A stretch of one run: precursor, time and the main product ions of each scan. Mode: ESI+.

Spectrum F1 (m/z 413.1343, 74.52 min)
306.076 (19), 378.116 (13), 395.066 (100), 395.779 (12), 396.069 (63), 396.127 (82), 396.284 (12), 404.282 (15), 404.784 (68), 405.286 (15)

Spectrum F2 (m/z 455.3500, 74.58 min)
209.165 (19), 210.168 (19), 226.192 (7), 227.195 (6), 336.228 (7), 337.232 (20), 418.326 (7), 436.336 (100), 437.340 (7), 455.350 (81)

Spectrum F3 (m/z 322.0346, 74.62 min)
303.040 (17), 304.024 (100), 322.035 (27)

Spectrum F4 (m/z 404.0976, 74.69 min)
331.746 (5), 337.209 (5), 339.218 (11), 340.221 (13), 369.239 (6), 370.242 (21), 371.244 (91), 372.247 (100), 386.084 (31), 395.277 (21)

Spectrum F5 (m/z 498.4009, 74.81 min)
453.128 (6), 453.172 (14), 453.309 (13), 453.346 (100), 470.372 (5), 480.131 (19), 480.361 (5), 480.988 (5), 481.104 (12), 481.341 (22)

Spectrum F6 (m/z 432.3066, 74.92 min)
331.130 (14), 372.311 (9), 386.087 (13), 387.091 (100), 387.180 (27), 396.050 (6), 414.080 (65)

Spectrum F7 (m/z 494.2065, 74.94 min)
393.088 (24), 449.100 (30), 449.151 (100), 450.083 (5), 450.154 (12), 459.099 (4), 467.053 (5), 476.125 (3), 477.075 (6), 477.110 (40)

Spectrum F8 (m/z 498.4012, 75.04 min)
337.211 (28), 354.239 (22), 355.223 (29), 454.347 (23), 480.985 (18), 481.104 (38), 481.302 (45), 481.338 (100), 482.060 (11), 482.343 (27)

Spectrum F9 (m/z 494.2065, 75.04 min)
384.050 (7), 402.061 (7), 449.040 (5), 450.151 (3), 459.097 (13), 467.051 (11), 468.035 (8), 477.073 (15), 477.108 (100)

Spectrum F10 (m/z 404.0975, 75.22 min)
338.215 (6), 339.218 (12), 340.221 (7), 369.238 (7), 370.242 (16), 371.245 (100), 372.247 (63), 385.260 (6), 386.083 (17), 395.278 (17)

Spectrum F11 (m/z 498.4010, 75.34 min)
354.243 (4), 381.264 (6), 418.503 (3), 453.346 (100), 475.016 (3), 480.130 (18), 480.299 (7), 480.357 (9), 481.104 (7), 481.340 (24)

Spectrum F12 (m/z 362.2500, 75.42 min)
177.022 (10), 178.025 (5), 195.032 (16), 196.036 (8), 240.204 (10), 272.176 (5), 282.965 (6), 299.185 (48), 317.196 (100), 344.197 (11)

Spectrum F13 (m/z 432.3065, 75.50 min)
369.227 (4), 372.311 (7), 386.087 (13), 387.090 (100), 387.180 (33), 396.052 (5), 414.079 (71), 418.087 (27)

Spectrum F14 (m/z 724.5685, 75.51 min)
505.101 (20), 506.107 (23), 523.114 (47), 524.117 (100), 670.061 (69), 671.062 (14), 679.410 (19), 689.082 (30), 706.152 (23), 707.091 (42)

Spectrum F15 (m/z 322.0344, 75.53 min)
303.040 (17), 304.024 (100), 322.035 (23)

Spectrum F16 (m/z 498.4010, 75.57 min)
337.212 (38), 354.239 (22), 355.223 (27), 382.234 (17), 480.984 (20), 481.104 (41), 481.303 (40), 481.338 (100), 482.286 (22), 482.344 (27)

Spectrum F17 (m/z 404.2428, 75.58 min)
113.148 (12), 150.170 (10), 373.250 (34), 378.039 (16), 387.074 (21), 387.098 (100), 387.132 (18), 387.266 (15), 388.070 (14), 395.779 (68)

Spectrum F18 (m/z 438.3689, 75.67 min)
226.191 (8), 227.195 (12), 228.198 (6), 307.202 (9), 337.232 (22), 338.235 (35), 339.237 (6), 393.311 (100), 412.082 (18), 419.329 (18)

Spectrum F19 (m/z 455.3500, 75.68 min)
209.165 (20), 210.168 (18), 226.191 (7), 227.195 (6), 336.228 (7), 337.232 (20), 418.326 (7), 436.336 (100), 437.339 (10), 455.349 (78)

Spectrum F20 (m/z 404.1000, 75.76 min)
339.219 (17), 340.221 (15), 370.242 (16), 371.245 (100), 372.247 (96), 373.091 (16), 386.083 (33), 388.115 (41), 389.119 (15), 395.277 (32)

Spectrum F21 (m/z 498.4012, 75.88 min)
221.763 (3), 337.213 (3), 435.275 (5), 453.346 (100), 480.129 (17), 480.355 (6), 481.105 (9), 481.341 (22)

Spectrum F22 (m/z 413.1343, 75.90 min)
306.076 (22), 378.116 (11), 395.066 (100), 395.779 (10), 396.069 (49), 396.127 (81), 396.284 (9), 404.282 (22), 404.784 (69), 405.286 (16)

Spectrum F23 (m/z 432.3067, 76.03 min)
267.123 (5), 281.102 (4), 369.169 (4), 386.088 (5), 387.090 (41), 387.180 (100), 414.080 (28), 418.087 (4)

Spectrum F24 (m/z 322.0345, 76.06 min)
303.040 (16), 304.024 (100), 322.035 (22)

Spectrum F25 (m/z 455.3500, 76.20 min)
209.165 (15), 210.149 (4), 210.168 (14), 226.191 (5), 227.195 (5), 336.228 (6), 337.232 (15), 418.326 (5), 436.336 (100), 455.350 (57)

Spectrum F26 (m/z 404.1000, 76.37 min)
338.216 (6), 339.218 (15), 340.222 (7), 359.059 (8), 369.239 (7), 370.242 (17), 371.245 (100), 372.247 (58), 386.083 (21), 395.277 (21)

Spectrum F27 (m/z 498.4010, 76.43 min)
337.215 (5), 421.281 (3), 435.274 (3), 453.309 (7), 453.346 (100), 470.373 (5), 480.130 (19), 480.356 (7), 481.106 (11), 481.341 (25)

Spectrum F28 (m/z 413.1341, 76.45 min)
306.076 (30), 378.116 (15), 395.066 (100), 395.779 (13), 396.069 (57), 396.127 (98), 396.284 (11), 404.282 (18), 404.784 (69), 405.286 (15)

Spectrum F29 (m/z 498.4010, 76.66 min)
337.212 (31), 354.238 (24), 355.222 (28), 382.234 (17), 480.985 (25), 481.103 (46), 481.302 (49), 481.338 (100), 482.285 (18), 482.344 (30)

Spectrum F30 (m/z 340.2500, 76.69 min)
210.149 (25), 227.176 (15), 228.159 (6), 267.723 (3), 276.728 (100), 277.229 (6), 322.035 (12), 323.196 (4), 331.254 (67)

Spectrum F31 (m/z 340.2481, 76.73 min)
210.149 (40), 211.152 (8), 227.176 (22), 228.159 (10), 276.728 (100), 277.229 (74), 277.731 (10), 331.254 (47), 331.756 (48), 332.258 (9)

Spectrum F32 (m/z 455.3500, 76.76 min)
209.165 (19), 210.168 (18), 226.192 (7), 227.195 (6), 336.228 (7), 337.232 (20), 418.326 (7), 436.336 (100), 437.340 (9), 455.350 (80)

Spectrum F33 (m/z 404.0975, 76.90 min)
338.215 (5), 339.218 (14), 340.221 (7), 359.060 (5), 369.238 (8), 370.242 (16), 371.245 (100), 372.247 (60), 386.083 (21), 395.277 (17)

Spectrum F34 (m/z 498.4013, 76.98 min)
354.239 (4), 453.345 (100), 480.129 (12), 480.355 (5), 481.104 (6), 481.340 (18)

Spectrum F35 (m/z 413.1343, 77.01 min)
306.076 (24), 378.116 (12), 385.054 (6), 395.066 (100), 395.779 (8), 396.069 (40), 396.127 (67), 404.282 (10), 404.784 (44), 405.286 (7)

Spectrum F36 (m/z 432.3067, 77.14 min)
267.123 (7), 281.102 (5), 369.169 (5), 387.090 (14), 387.180 (100), 414.079 (10)

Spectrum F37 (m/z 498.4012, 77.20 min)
337.213 (29), 355.223 (25), 382.234 (19), 454.347 (16), 480.986 (18), 481.104 (46), 481.302 (50), 481.338 (100), 482.285 (18), 482.342 (31)

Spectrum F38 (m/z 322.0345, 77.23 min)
303.040 (17), 304.024 (100), 322.035 (21)

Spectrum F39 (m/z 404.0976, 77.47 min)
331.746 (6), 339.218 (14), 340.220 (13), 359.061 (5), 370.242 (22), 371.244 (100), 372.247 (100), 386.085 (30), 386.262 (5), 395.278 (31)

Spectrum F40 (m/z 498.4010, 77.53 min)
251.303 (3), 453.345 (100), 480.130 (13), 480.356 (3), 481.107 (5), 481.341 (17)

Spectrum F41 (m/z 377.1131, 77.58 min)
321.051 (12), 331.071 (20), 349.082 (100), 377.113 (64)

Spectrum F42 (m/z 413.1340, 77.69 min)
306.076 (19), 369.080 (30), 378.117 (14), 395.066 (47), 396.069 (51), 396.127 (100), 396.285 (12), 404.282 (26), 404.784 (54), 405.286 (15)

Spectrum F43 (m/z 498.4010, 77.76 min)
337.212 (32), 354.238 (27), 355.223 (24), 454.346 (25), 480.985 (25), 481.103 (43), 481.302 (42), 481.338 (100), 482.287 (25), 482.343 (31)

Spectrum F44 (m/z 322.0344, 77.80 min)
303.040 (16), 304.024 (100), 322.035 (19)

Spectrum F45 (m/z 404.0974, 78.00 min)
338.215 (5), 339.218 (13), 340.220 (6), 359.059 (6), 369.238 (8), 370.242 (15), 371.245 (100), 372.247 (53), 386.082 (16), 395.278 (17)

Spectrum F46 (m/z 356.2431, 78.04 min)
241.155 (8), 282.193 (7), 290.707 (5), 293.211 (6), 311.221 (4), 338.216 (100), 339.191 (6), 339.218 (5), 347.249 (11), 347.740 (35)

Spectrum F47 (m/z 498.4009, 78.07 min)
244.204 (4), 354.238 (6), 420.232 (4), 453.345 (100), 470.374 (5), 480.130 (18), 480.356 (8), 480.987 (6), 481.104 (15), 481.340 (30)

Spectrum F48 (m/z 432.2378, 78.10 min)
249.112 (10), 267.123 (100), 369.170 (7), 387.090 (9), 387.177 (43), 387.197 (42), 414.080 (6)

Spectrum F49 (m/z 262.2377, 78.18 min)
100.133 (98), 122.161 (78), 151.138 (79), 152.968 (87), 160.851 (79), 181.832 (86), 187.211 (85), 208.225 (79), 232.005 (83), 244.146 (100)

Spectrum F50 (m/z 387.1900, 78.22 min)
331.132 (100), 337.214 (13), 355.225 (12), 369.240 (41)

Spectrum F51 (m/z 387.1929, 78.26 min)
331.131 (30), 332.134 (50), 337.212 (16), 338.216 (8), 355.223 (28), 356.226 (16), 369.238 (100), 370.242 (54)

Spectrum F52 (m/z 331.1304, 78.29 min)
175.016 (100), 176.019 (31), 202.050 (8), 227.046 (7), 231.078 (21), 232.039 (9), 232.081 (16), 275.068 (52), 276.071 (46), 303.076 (11)

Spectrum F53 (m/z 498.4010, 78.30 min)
337.212 (38), 354.239 (22), 355.223 (19), 382.233 (17), 480.984 (18), 481.104 (50), 481.302 (50), 481.338 (100), 482.285 (21), 482.345 (24)

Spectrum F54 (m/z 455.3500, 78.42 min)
209.165 (17), 210.168 (15), 226.191 (5), 227.195 (5), 336.228 (6), 337.232 (17), 418.326 (6), 436.336 (100), 437.339 (4), 455.350 (68)

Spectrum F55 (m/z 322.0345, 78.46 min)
303.040 (16), 304.024 (100), 322.035 (20)

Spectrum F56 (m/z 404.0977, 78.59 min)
339.218 (16), 340.221 (7), 359.059 (6), 359.162 (9), 369.239 (8), 370.242 (13), 371.245 (100), 372.247 (51), 386.085 (15), 395.278 (16)

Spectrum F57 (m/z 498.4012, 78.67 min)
153.808 (3), 337.213 (4), 354.241 (5), 453.346 (100), 470.368 (6), 480.130 (17), 480.358 (7), 480.994 (4), 481.104 (9), 481.341 (28)

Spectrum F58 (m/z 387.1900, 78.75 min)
210.149 (3), 227.176 (4), 228.160 (3), 242.175 (3), 331.131 (22), 337.212 (44), 355.223 (31), 369.238 (100)

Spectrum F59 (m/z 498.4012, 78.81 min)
337.212 (29), 354.239 (27), 355.224 (19), 382.234 (17), 480.986 (23), 481.104 (42), 481.303 (61), 481.338 (100), 482.287 (19), 482.343 (31)

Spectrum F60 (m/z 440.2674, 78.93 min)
193.016 (17), 202.050 (21), 211.027 (24), 377.199 (100), 395.066 (18), 395.124 (91), 412.095 (92), 413.076 (26), 422.114 (100), 422.302 (24)

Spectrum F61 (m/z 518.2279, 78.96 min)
149.037 (18), 177.069 (45), 185.014 (17), 233.095 (83), 241.040 (27), 311.082 (25), 439.118 (85), 440.122 (21), 473.100 (100), 474.103 (18)

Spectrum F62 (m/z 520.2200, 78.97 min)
233.095 (46), 235.092 (49), 313.080 (25), 368.078 (87), 439.118 (100), 476.147 (98), 485.079 (31), 502.105 (31), 502.427 (24), 503.089 (99)

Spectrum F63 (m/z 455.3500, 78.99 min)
209.165 (17), 210.149 (4), 210.168 (15), 226.192 (5), 227.195 (5), 336.228 (6), 337.232 (17), 418.326 (6), 436.336 (100), 455.350 (63)

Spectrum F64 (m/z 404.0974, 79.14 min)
339.218 (14), 340.221 (7), 343.268 (9), 359.059 (11), 370.242 (15), 371.245 (100), 372.247 (62), 386.072 (13), 386.082 (14), 395.278 (19)

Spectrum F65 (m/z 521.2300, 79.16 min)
223.888 (5), 305.012 (5), 328.394 (6), 440.118 (21), 453.341 (6), 485.076 (39), 502.103 (19), 503.086 (100), 503.120 (7), 503.394 (23)

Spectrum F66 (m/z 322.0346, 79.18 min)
303.040 (16), 304.024 (100), 322.035 (19)

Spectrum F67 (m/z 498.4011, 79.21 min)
354.188 (5), 355.707 (5), 371.302 (6), 453.346 (100), 470.373 (6), 480.129 (29), 480.357 (11), 480.989 (9), 481.106 (20), 481.341 (38)

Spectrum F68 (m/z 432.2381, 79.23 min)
267.123 (100), 369.170 (6), 387.089 (4), 387.177 (36), 387.197 (34)

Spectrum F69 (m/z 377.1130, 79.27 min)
321.051 (13), 331.071 (21), 349.082 (100), 377.113 (69)

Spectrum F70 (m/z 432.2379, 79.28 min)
267.123 (63), 268.126 (84), 320.919 (16), 336.228 (12), 370.172 (18), 387.177 (10), 387.197 (13), 388.180 (92), 388.200 (100), 415.069 (22)

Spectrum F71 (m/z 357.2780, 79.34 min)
114.092 (10), 226.144 (29), 242.139 (100), 322.035 (33), 339.061 (10), 339.191 (15), 339.214 (36), 339.231 (46), 347.739 (27), 348.242 (43)

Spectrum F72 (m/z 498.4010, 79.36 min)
337.212 (38), 354.239 (31), 355.222 (26), 382.234 (20), 480.986 (22), 481.103 (41), 481.302 (79), 481.338 (100), 482.286 (32), 482.344 (28)

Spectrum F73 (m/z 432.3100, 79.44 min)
267.123 (36), 387.090 (11), 387.174 (20), 387.195 (100), 414.079 (7)

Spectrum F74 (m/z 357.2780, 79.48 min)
243.142 (3), 244.202 (4), 255.170 (3), 295.227 (3), 298.274 (5), 323.197 (45), 340.046 (3), 340.223 (100), 340.262 (5), 341.207 (55)

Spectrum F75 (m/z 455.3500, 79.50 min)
209.165 (20), 210.168 (18), 226.191 (5), 227.195 (5), 336.228 (6), 337.232 (17), 418.326 (6), 436.336 (100), 437.339 (16), 455.350 (61)

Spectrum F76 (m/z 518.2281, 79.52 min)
177.068 (12), 219.078 (7), 233.094 (29), 311.080 (9), 387.181 (7), 439.116 (91), 473.097 (100), 473.295 (8), 500.086 (9), 501.070 (9)

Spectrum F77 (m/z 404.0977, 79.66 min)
338.217 (4), 339.218 (15), 340.221 (7), 359.059 (11), 369.239 (7), 370.242 (13), 371.245 (100), 372.247 (33), 386.085 (8), 395.277 (9)

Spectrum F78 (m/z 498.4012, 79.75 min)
337.215 (6), 354.239 (10), 453.345 (100), 454.341 (4), 470.044 (6), 470.372 (6), 480.129 (25), 480.356 (12), 481.105 (14), 481.340 (40)

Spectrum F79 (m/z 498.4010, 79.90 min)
337.212 (15), 354.238 (13), 382.233 (14), 454.170 (100), 454.345 (11), 480.985 (19), 481.103 (25), 481.303 (34), 481.338 (57), 482.343 (15)

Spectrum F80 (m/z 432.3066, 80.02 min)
267.123 (18), 387.090 (22), 387.174 (18), 387.194 (100), 414.079 (10)

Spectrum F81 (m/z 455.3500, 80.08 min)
209.165 (15), 210.149 (3), 210.168 (14), 226.191 (5), 227.195 (5), 336.228 (6), 337.232 (16), 418.326 (6), 436.336 (100), 455.350 (57)

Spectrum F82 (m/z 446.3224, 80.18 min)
297.125 (12), 335.081 (5), 353.188 (96), 391.144 (100), 401.195 (4), 429.072 (3)

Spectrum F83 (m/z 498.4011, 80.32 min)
255.171 (5), 354.239 (7), 453.345 (100), 470.372 (5), 480.129 (9), 480.359 (5), 480.991 (5), 481.105 (15), 481.341 (23), 498.404 (10)

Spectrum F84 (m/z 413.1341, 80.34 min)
306.076 (15), 369.080 (28), 395.066 (55), 395.779 (14), 396.069 (64), 396.127 (100), 396.285 (13), 404.282 (19), 404.784 (66), 405.286 (17)

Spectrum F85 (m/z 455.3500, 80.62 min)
209.165 (20), 210.168 (17), 226.192 (5), 227.195 (5), 336.228 (6), 337.232 (16), 418.326 (6), 436.336 (100), 437.339 (16), 455.350 (58)

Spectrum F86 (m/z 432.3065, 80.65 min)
267.123 (14), 386.087 (5), 387.090 (34), 387.174 (19), 387.195 (100), 414.079 (14), 418.087 (3)

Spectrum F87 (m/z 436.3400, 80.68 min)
209.165 (23), 210.149 (17), 210.168 (6), 226.192 (50), 227.195 (14), 336.228 (100), 337.232 (49), 417.322 (35), 418.326 (23), 436.336 (26)

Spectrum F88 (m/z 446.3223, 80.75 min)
353.188 (28), 383.089 (10), 391.143 (26), 401.080 (6), 410.289 (6), 428.057 (5), 428.125 (17), 428.301 (100), 429.004 (6), 429.071 (20)

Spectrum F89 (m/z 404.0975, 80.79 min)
338.216 (5), 339.218 (12), 359.059 (13), 369.239 (7), 370.242 (11), 371.244 (100), 372.247 (36), 385.082 (7), 386.083 (13), 395.277 (14)

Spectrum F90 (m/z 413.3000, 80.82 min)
368.077 (100), 377.113 (10), 385.054 (4), 395.066 (35), 395.124 (83), 395.277 (5), 396.070 (5), 403.791 (5), 404.283 (23)

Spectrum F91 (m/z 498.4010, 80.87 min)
337.214 (10), 354.241 (10), 453.346 (100), 470.373 (9), 480.130 (32), 480.356 (16), 480.989 (12), 481.105 (28), 481.341 (57), 498.403 (8)

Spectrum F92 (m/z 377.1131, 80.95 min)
321.051 (11), 331.071 (20), 349.082 (100), 377.113 (51)

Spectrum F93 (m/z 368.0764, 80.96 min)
337.212 (25), 350.066 (84), 351.069 (100)

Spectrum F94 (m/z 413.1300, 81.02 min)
340.751 (3), 368.077 (100), 377.113 (11), 384.050 (9), 385.054 (4), 395.066 (37), 395.124 (84), 395.277 (6), 403.792 (8), 404.283 (21)

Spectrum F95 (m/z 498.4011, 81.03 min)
337.212 (21), 355.223 (18), 382.234 (18), 454.171 (39), 454.348 (19), 480.985 (59), 481.103 (76), 481.302 (39), 481.338 (100), 482.342 (32)

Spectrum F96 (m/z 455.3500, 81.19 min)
209.165 (22), 210.168 (23), 226.191 (6), 227.195 (7), 336.228 (8), 337.232 (21), 418.326 (6), 436.336 (100), 437.339 (42), 455.350 (52)

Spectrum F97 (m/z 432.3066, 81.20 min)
267.123 (14), 386.087 (8), 387.090 (63), 387.174 (22), 387.195 (100), 414.079 (20), 418.087 (5)

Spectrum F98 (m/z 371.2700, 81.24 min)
244.202 (10), 336.228 (7), 337.212 (25), 338.216 (4), 353.255 (5), 354.239 (100)

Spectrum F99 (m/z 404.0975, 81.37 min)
339.219 (11), 359.059 (20), 369.239 (8), 370.242 (12), 371.245 (100), 372.247 (26), 385.082 (7), 385.260 (5), 386.083 (16), 395.277 (10)

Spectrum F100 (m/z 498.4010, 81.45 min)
354.238 (8), 453.346 (100), 470.373 (11), 479.987 (8), 480.130 (45), 480.355 (18), 480.989 (9), 481.105 (44), 481.340 (61), 498.403 (14)

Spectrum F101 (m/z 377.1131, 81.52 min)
321.051 (12), 331.071 (19), 349.082 (100), 377.113 (44)

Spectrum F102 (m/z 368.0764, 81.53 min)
337.212 (11), 350.066 (72), 351.069 (100)

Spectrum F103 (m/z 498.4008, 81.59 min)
159.092 (22), 337.213 (31), 354.239 (18), 355.224 (25), 454.350 (24), 480.987 (47), 481.105 (76), 481.303 (40), 481.340 (100), 482.344 (38)

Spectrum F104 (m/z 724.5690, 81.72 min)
505.102 (10), 506.106 (22), 523.114 (38), 524.117 (100), 651.400 (5), 670.062 (6), 686.128 (4), 689.080 (4), 709.351 (5), 718.023 (4)

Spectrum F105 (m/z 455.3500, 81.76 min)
209.165 (20), 210.168 (18), 226.191 (6), 227.195 (6), 336.228 (6), 337.232 (18), 418.326 (6), 436.336 (100), 437.339 (22), 455.350 (55)

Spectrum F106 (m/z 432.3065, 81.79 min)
267.123 (9), 386.088 (13), 387.091 (100), 387.174 (18), 387.195 (76), 414.079 (26), 415.065 (3)

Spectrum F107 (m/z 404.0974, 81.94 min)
119.995 (6), 339.219 (10), 359.059 (27), 369.237 (6), 370.242 (14), 371.245 (100), 372.247 (25), 385.082 (10), 386.085 (13), 395.277 (18)

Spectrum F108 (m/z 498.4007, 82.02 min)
354.240 (12), 371.304 (10), 453.346 (100), 470.370 (8), 480.129 (56), 480.357 (21), 480.989 (13), 481.105 (45), 481.341 (75), 498.403 (13)

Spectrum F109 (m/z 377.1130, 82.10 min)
321.051 (11), 331.071 (20), 349.082 (100), 377.113 (41)

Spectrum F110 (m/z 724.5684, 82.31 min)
416.352 (6), 429.968 (7), 505.100 (8), 506.107 (23), 523.114 (34), 524.117 (100), 650.902 (12), 651.910 (9), 687.680 (6), 715.425 (8)

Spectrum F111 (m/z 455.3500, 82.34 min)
209.165 (21), 210.168 (22), 226.191 (6), 227.195 (5), 336.228 (7), 337.232 (19), 418.326 (7), 436.336 (100), 437.339 (36), 455.350 (46)

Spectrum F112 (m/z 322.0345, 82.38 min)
303.040 (8), 304.024 (100), 322.035 (15)

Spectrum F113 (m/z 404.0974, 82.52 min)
337.209 (8), 359.059 (53), 370.242 (11), 371.245 (100), 372.247 (26), 385.082 (13), 385.261 (8), 386.067 (17), 386.086 (24), 395.278 (20)

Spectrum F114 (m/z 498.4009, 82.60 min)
244.203 (10), 354.241 (13), 371.302 (12), 453.345 (98), 470.375 (10), 480.129 (47), 480.357 (28), 480.987 (22), 481.105 (63), 481.341 (100)

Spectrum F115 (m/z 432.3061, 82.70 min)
267.123 (5), 320.919 (8), 322.916 (5), 386.087 (12), 387.091 (100), 387.174 (7), 387.195 (29), 414.080 (23), 415.065 (3)

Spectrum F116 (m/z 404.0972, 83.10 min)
110.979 (7), 117.995 (8), 339.217 (20), 359.059 (78), 370.242 (13), 371.245 (100), 372.248 (36), 385.082 (21), 386.085 (35), 395.279 (30)

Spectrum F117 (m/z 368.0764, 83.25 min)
337.212 (12), 350.066 (67), 351.069 (100)

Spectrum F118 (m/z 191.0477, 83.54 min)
116.987 (3), 116.996 (6), 119.011 (5), 129.959 (9), 144.982 (8), 145.027 (13), 145.990 (100), 163.038 (8), 175.049 (53), 175.965 (3)

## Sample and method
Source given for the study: environmental samples
Mass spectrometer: LTQ Orbitrap Velos Pro
Preparation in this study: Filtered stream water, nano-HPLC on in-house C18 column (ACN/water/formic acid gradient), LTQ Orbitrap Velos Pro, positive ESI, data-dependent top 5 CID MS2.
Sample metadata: health: hydraulic fracturing impacted; treatment: DBNPA biocide; time: day 0; microcosm type: abiotic; material: stream water; setting: Laurel stream
Data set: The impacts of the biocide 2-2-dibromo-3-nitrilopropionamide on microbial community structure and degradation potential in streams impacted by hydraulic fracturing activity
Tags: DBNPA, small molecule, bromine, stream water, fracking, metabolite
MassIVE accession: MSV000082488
